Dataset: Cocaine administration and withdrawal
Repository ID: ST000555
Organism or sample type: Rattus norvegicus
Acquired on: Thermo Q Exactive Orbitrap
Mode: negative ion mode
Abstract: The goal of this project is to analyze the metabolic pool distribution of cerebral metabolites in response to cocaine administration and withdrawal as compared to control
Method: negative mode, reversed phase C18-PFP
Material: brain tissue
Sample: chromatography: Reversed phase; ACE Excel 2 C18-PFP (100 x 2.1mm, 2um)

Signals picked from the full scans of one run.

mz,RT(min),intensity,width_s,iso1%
410.1,1.73,2.8e4,2,27
469.2,1.73,6.2e3,2,41
383.1,1.74,2.2e4,2,-
256.2,1.74,1.2e4,4,-
971.4,1.74,6.7e3,3,-
514.1,1.74,5.4e3,3,-
208.1,1.75,2.9e4,2,18
535.1,1.75,1.9e4,1,26
719.4,1.75,9.6e3,3,37
365.1,1.75,9.3e3,2,-
557.2,1.75,8.6e3,2,-
696.0,1.75,7.4e3,2,-
398.2,1.75,9.2e3,4,29
313.1,1.76,2.5e4,2,-
257.1,1.76,1.2e4,2,-
560.1,1.76,1.1e4,3,40
620.2,1.76,6.1e3,2,50
684.3,1.77,1.2e4,2,46
700.2,1.77,5.9e3,4,-
916.2,1.77,5.7e3,3,-
738.8,1.78,2.1e4,2,45
130.1,1.78,1.6e4,2,-
190.1,1.78,1.3e4,2,-
977.0,1.78,1.2e4,2,69
467.1,1.78,9.3e3,2,-
978.9,1.78,8.9e3,3,-
661.2,1.78,7.7e3,3,-
200.2,1.78,7.1e3,2,-
352.2,1.78,6.6e3,2,-
493.1,1.78,6.2e3,1,38
724.3,1.78,6.2e3,2,-
355.2,1.78,5.9e3,3,-
827.9,1.78,5.6e3,4,-
202.1,1.78,3.3e4,2,12
607.3,1.78,2.3e4,3,29
900.0,1.78,2.1e4,2,62
609.3,1.78,1.7e4,2,44
458.2,1.78,1.4e4,2,34
390.1,1.78,1.3e4,3,24
751.1,1.78,8.7e3,2,-
593.3,1.78,8.3e3,2,-
551.1,1.78,6.0e3,4,-
623.2,1.78,5.8e3,2,60
522.1,1.79,9.4e3,3,37
705.1,1.79,5.5e3,2,-
531.3,1.80,6.8e3,12,-
573.3,1.80,5.6e3,2,-
428.2,1.81,1.3e4,3,-
356.2,1.81,5.5e3,2,-
652.9,1.81,1.1e4,2,-
637.0,1.81,5.4e3,4,-
153.1,1.82,1.2e4,2,-
276.2,1.82,6.7e3,2,-
443.2,1.83,1.9e4,2,36
240.1,1.83,1.1e4,2,-
593.1,1.83,9.5e3,2,-
758.9,1.84,3.0e4,2,-
759.6,1.84,2.6e4,2,18
436.2,1.84,2.3e4,2,26
341.1,1.84,9.4e3,2,22
386.2,1.84,9.3e3,2,-
270.1,1.85,1.3e4,2,21
770.2,1.85,6.5e3,4,53
304.1,1.85,6.4e3,2,-
451.1,1.85,6.2e3,2,-
352.1,1.85,2.5e4,3,20
286.1,1.85,8.8e3,2,-
374.1,1.85,7.3e3,4,-
765.3,1.85,6.1e3,4,-
303.1,1.85,5.9e3,2,-
272.0,1.86,3.2e4,2,13
768.2,1.87,6.7e3,4,36
284.9,1.88,2.1e4,2,-
241.0,1.88,1.7e4,2,-
356.1,1.88,1.6e4,3,26
125.1,1.88,1.1e4,2,-
775.4,1.88,1.1e4,3,-
767.7,1.88,9.4e3,2,26
488.1,1.88,5.8e3,2,-
414.1,1.89,2.9e4,2,27
499.2,1.89,1.7e4,2,26
774.8,1.89,1.3e4,3,-
296.2,1.89,1.1e4,2,-
529.2,1.89,1.0e4,1,49
239.1,1.89,9.3e3,2,-
355.4,1.89,7.9e3,3,-
337.1,1.89,7.6e3,2,-
520.2,1.89,6.9e3,3,-
332.2,1.89,6.5e3,2,-
242.1,1.89,6.5e3,4,-
475.2,1.89,5.9e3,3,-
215.2,1.89,2.2e4,2,-
540.4,1.89,2.1e4,2,50
367.3,1.89,1.8e4,3,-
331.1,1.89,1.6e4,2,-
385.3,1.89,1.4e4,4,-
596.4,1.89,1.4e4,2,33
231.2,1.89,1.3e4,2,-
560.2,1.89,1.1e4,2,46
387.2,1.89,8.7e3,2,-
551.2,1.89,8.3e3,3,43
457.1,1.89,8.2e3,2,48
580.3,1.89,7.8e3,2,60
154.1,1.89,7.6e3,2,-
542.4,1.89,7.3e3,2,-
492.2,1.89,7.3e3,3,-
405.2,1.89,6.5e3,4,-
735.4,1.89,6.4e3,2,-
229.1,1.89,5.9e3,3,-
383.2,1.89,5.9e3,4,-
292.2,1.89,5.8e3,2,-
491.2,1.89,5.6e3,3,-
670.2,1.89,5.3e3,6,-
245.2,1.90,3.3e4,2,12
249.1,1.90,2.3e4,2,24
521.3,1.90,1.9e4,2,-
170.3,1.90,1.3e4,2,-
187.1,1.90,1.2e4,2,-
315.2,1.90,1.0e4,2,35
344.2,1.90,9.8e3,3,-
714.2,1.90,8.1e3,3,-
359.2,1.90,7.0e3,4,-
463.3,1.90,6.7e3,4,-
539.4,1.90,6.6e3,4,-
984.2,1.90,5.9e3,4,65
366.1,1.90,5.8e3,4,-
452.2,1.90,5.7e3,3,-
259.2,1.90,5.4e3,3,-
592.3,1.90,5.4e3,4,-
240.2,1.91,1.5e4,2,-
234.1,1.91,9.6e3,2,-
360.1,1.91,9.1e3,2,-
506.1,1.91,6.3e3,2,-
379.2,1.91,5.7e3,5,-
744.1,1.91,5.6e3,3,-
476.2,1.91,5.5e3,4,-
361.1,1.91,5.5e3,3,-
991.0,1.91,5.4e3,2,-
556.2,1.92,1.0e4,2,-
210.0,1.92,8.7e3,2,-
524.3,1.92,7.5e3,2,-
254.0,1.92,7.1e3,2,-
377.2,1.92,6.1e3,5,-
532.3,1.92,6.0e3,4,-
900.9,1.92,5.7e3,2,-
523.2,1.92,5.5e3,3,-
647.1,1.92,5.4e3,3,-
350.2,1.92,5.4e3,3,-
298.2,1.92,5.3e3,3,-
683.1,1.92,2.0e4,2,45
329.1,1.92,1.9e4,2,25
516.2,1.92,1.5e4,2,40
351.2,1.92,1.3e4,2,-
314.2,1.92,1.0e4,2,-
322.2,1.92,8.7e3,1,-
375.2,1.92,8.4e3,2,-
438.3,1.92,7.3e3,2,-
518.3,1.92,7.2e3,2,-
147.1,1.92,6.1e3,2,-
308.3,1.92,5.8e3,3,27
738.2,1.92,5.7e3,3,-
325.2,1.92,5.5e3,4,-
572.2,1.92,5.4e3,3,-
326.2,1.92,5.4e3,2,-
901.9,1.92,5.4e3,2,-
293.1,1.93,1.3e4,2,-
417.3,1.93,8.3e3,4,-
563.2,1.93,6.8e3,3,-
732.4,1.93,6.1e3,2,-
335.2,1.93,5.9e3,3,34
721.2,1.93,5.7e3,3,-
194.1,1.94,8.0e3,2,-
219.1,1.95,7.0e3,4,-
803.2,1.95,6.4e3,6,-
862.1,1.95,2.4e4,2,48
434.2,1.95,2.3e4,2,28
358.2,1.95,2.3e4,2,-
842.2,1.95,1.1e4,5,-
644.1,1.95,9.2e3,4,-
459.2,1.95,6.3e3,3,-
134.0,1.97,2.8e4,2,-
430.2,1.97,9.5e3,2,44
306.2,1.97,8.0e3,3,-
534.1,1.97,7.5e3,1,-
653.0,1.97,7.4e3,3,-
555.1,1.97,7.2e3,2,-
541.2,1.97,7.1e3,2,-
350.0,1.97,6.9e3,2,-
557.2,1.97,6.2e3,4,-
823.2,1.98,2.6e4,3,26
834.2,1.98,8.7e3,3,48
300.2,1.98,8.2e3,2,-
843.3,1.98,6.5e3,6,-
361.2,1.98,6.1e3,2,-
876.3,1.99,5.5e3,3,64
194.1,1.99,2.0e4,2,17
775.6,1.99,1.8e4,2,-
477.2,1.99,1.8e4,2,23
729.1,1.99,8.0e3,13,-
251.2,1.99,5.5e3,2,-
592.2,2.00,2.7e4,3,33
705.6,2.00,1.2e4,3,-
695.6,2.00,1.0e4,2,-
614.2,2.00,7.0e3,2,-
528.2,2.00,6.3e3,3,34
590.3,2.01,1.5e4,3,-
591.5,2.01,1.1e4,2,-
313.1,2.02,2.8e4,2,-
702.3,2.02,8.2e3,3,-
178.1,2.02,7.5e3,3,-
416.2,2.03,1.4e4,2,-
706.4,2.03,7.4e3,3,-
639.3,2.03,6.0e3,2,-
810.2,2.03,7.4e3,4,50
311.1,2.03,7.2e3,2,-
450.3,2.03,6.6e3,2,-
179.0,2.04,1.8e4,2,12
331.2,2.04,1.5e4,2,26
135.0,2.04,1.0e4,3,-
754.2,2.05,2.9e4,2,34
692.0,2.05,2.4e4,2,33
776.3,2.05,1.2e4,2,-
493.9,2.05,6.9e3,2,32
850.3,2.05,6.8e3,3,-
430.2,2.05,6.3e3,3,-
540.2,2.06,2.6e4,2,34
411.2,2.06,1.2e4,2,33
930.0,2.06,1.2e4,2,68
564.0,2.06,1.0e4,3,36
616.1,2.06,8.9e3,3,-
257.3,2.06,8.8e3,3,-
502.1,2.06,2.3e4,2,28
315.1,2.06,1.9e4,2,-
728.5,2.06,1.2e4,6,58
182.0,2.06,1.1e4,2,-
485.4,2.06,9.2e3,3,-
760.8,2.06,7.0e3,2,-
455.3,2.07,2.1e4,2,24
549.2,2.07,1.4e4,2,39
702.3,2.07,6.9e3,2,-
703.2,2.07,5.6e3,2,-
395.2,2.08,3.5e4,2,-
766.1,2.08,3.3e4,2,33
722.2,2.08,9.8e3,2,-
221.2,2.08,6.9e3,3,-
584.1,2.08,6.3e3,4,57
446.3,2.08,5.4e3,3,-
348.1,2.09,7.0e3,3,-
434.2,2.09,6.7e3,2,44
220.2,2.09,5.6e3,2,-
652.9,2.09,2.5e4,2,30
863.9,2.09,1.4e4,1,52
399.1,2.09,1.3e4,2,20
675.2,2.09,1.2e4,2,41
677.2,2.09,8.6e3,2,50
869.1,2.09,6.4e3,3,45
538.2,2.09,5.8e3,3,-
424.1,2.09,5.4e3,4,-
363.1,2.10,2.7e4,2,32
212.0,2.10,2.6e4,2,-
260.1,2.10,2.0e4,2,-
539.1,2.10,1.1e4,2,-
236.1,2.10,8.0e3,3,-
689.7,2.10,5.4e3,3,58
707.2,2.11,1.1e4,3,-
544.9,2.12,2.6e4,2,33
576.2,2.12,1.9e4,2,49
288.2,2.12,1.8e4,3,16
378.2,2.12,1.2e4,3,-
846.2,2.12,9.2e3,2,-
617.1,2.12,8.5e3,3,-
616.1,2.12,6.9e3,3,-
874.3,2.12,2.0e4,3,-
737.3,2.12,1.9e4,3,29
759.2,2.12,5.9e3,2,-
558.1,2.12,5.3e3,2,-
945.0,2.13,2.3e4,2,-
598.0,2.13,1.2e4,2,-
810.4,2.13,1.0e4,4,-
587.2,2.13,9.5e3,3,-
394.0,2.13,9.1e3,3,-
219.2,2.13,6.8e3,2,-
748.2,2.13,6.0e3,2,-
264.2,2.13,5.6e3,3,-
510.5,2.13,5.6e3,4,-
726.9,2.14,3.7e4,2,32
392.2,2.14,2.3e4,2,22
952.8,2.14,9.3e3,2,-
671.9,2.14,7.4e3,3,-
959.8,2.14,7.1e3,4,-
524.0,2.14,7.0e3,2,-
476.4,2.14,5.6e3,4,-
795.9,2.15,3.3e4,2,55
603.9,2.15,2.2e4,2,37
254.0,2.15,1.4e4,2,-
454.1,2.15,1.4e4,3,-
761.2,2.15,1.1e4,2,-
953.9,2.15,1.0e4,2,56
372.1,2.15,8.9e3,2,-
795.1,2.15,8.2e3,3,-
982.9,2.15,7.5e3,4,-
455.2,2.15,7.5e3,2,-
369.2,2.15,6.8e3,4,-
627.3,2.15,6.6e3,2,-
961.2,2.15,5.9e3,3,-
315.2,2.15,5.9e3,4,-
593.3,2.15,5.8e3,3,-
921.0,2.15,5.7e3,4,-
350.2,2.15,5.7e3,1,-
608.0,2.15,5.7e3,3,-
847.4,2.15,5.6e3,4,-
253.2,2.15,1.9e4,3,-
568.2,2.15,1.7e4,3,-
596.2,2.15,1.6e4,2,-
415.2,2.15,1.6e4,3,-
275.1,2.15,1.4e4,2,-
438.4,2.15,1.4e4,2,-
647.1,2.15,1.1e4,2,-
474.3,2.15,1.1e4,2,-
603.5,2.15,9.9e3,2,-
792.9,2.15,9.6e3,2,-
335.1,2.15,9.6e3,1,-
682.3,2.15,9.4e3,1,-
588.2,2.15,9.3e3,2,-
791.3,2.15,8.7e3,2,-
720.5,2.15,8.2e3,5,-
664.3,2.15,8.0e3,2,-
522.3,2.15,7.7e3,2,-
732.6,2.15,7.7e3,5,41
657.7,2.15,7.6e3,2,-
883.1,2.15,7.2e3,4,-
475.2,2.15,6.2e3,2,-
278.2,2.15,6.1e3,2,-
589.2,2.15,6.0e3,4,-
463.1,2.15,6.0e3,2,-
997.3,2.15,5.8e3,2,-
780.1,2.15,5.8e3,2,-
306.3,2.15,5.8e3,2,-
403.2,2.15,5.7e3,2,-
880.1,2.15,5.5e3,5,86
901.6,2.15,5.5e3,5,-
561.0,2.16,3.5e4,3,-
434.3,2.16,2.9e4,2,37
731.2,2.16,2.0e4,2,46
849.4,2.16,1.6e4,2,-
844.3,2.16,1.5e4,3,76
864.3,2.16,1.4e4,2,-
548.2,2.16,1.3e4,2,-
640.3,2.16,1.2e4,3,60
314.2,2.16,1.2e4,2,-
998.6,2.16,1.2e4,3,-
473.3,2.16,9.4e3,3,-
529.3,2.16,9.3e3,3,29
599.0,2.16,9.0e3,3,60
644.4,2.16,8.8e3,4,-
696.8,2.16,8.5e3,2,-
433.3,2.16,7.8e3,2,-
786.1,2.16,7.1e3,2,-
330.2,2.16,6.9e3,2,-
792.0,2.16,6.8e3,2,-
671.1,2.16,6.3e3,4,-
842.0,2.16,6.1e3,11,-
893.4,2.16,6.0e3,2,-
848.2,2.16,5.7e3,3,-
853.2,2.16,5.7e3,8,-
763.0,2.16,5.4e3,2,-
638.3,2.16,3.3e4,2,51
340.1,2.16,3.2e4,3,29
706.0,2.16,2.6e4,2,55
844.1,2.16,2.1e4,2,53
686.3,2.16,1.4e4,2,55
863.3,2.16,1.3e4,3,-
316.2,2.16,1.1e4,3,-
249.0,2.16,9.8e3,2,-
446.2,2.16,9.5e3,2,36
374.1,2.16,7.7e3,2,-
302.3,2.16,7.3e3,3,-
705.1,2.16,6.2e3,4,-
905.7,2.16,6.1e3,4,-
608.4,2.16,6.1e3,3,-
523.5,2.16,6.1e3,2,-
616.4,2.16,5.9e3,2,-
771.1,2.16,5.8e3,3,-
615.2,2.16,5.3e3,2,-
178.1,2.17,2.5e4,3,-
500.3,2.17,1.9e4,2,41
860.2,2.17,1.5e4,3,62
467.2,2.17,1.0e4,3,29
887.0,2.17,9.7e3,2,-
973.8,2.17,8.4e3,3,-
376.2,2.17,7.8e3,3,-
618.4,2.17,7.7e3,2,-
595.3,2.17,7.0e3,5,-
611.6,2.17,6.8e3,3,-
303.3,2.17,6.6e3,3,-
782.8,2.17,6.4e3,4,-
116.1,2.17,6.2e3,2,-
870.2,2.17,5.8e3,3,-
485.4,2.17,5.5e3,2,-
968.6,2.17,5.5e3,3,-
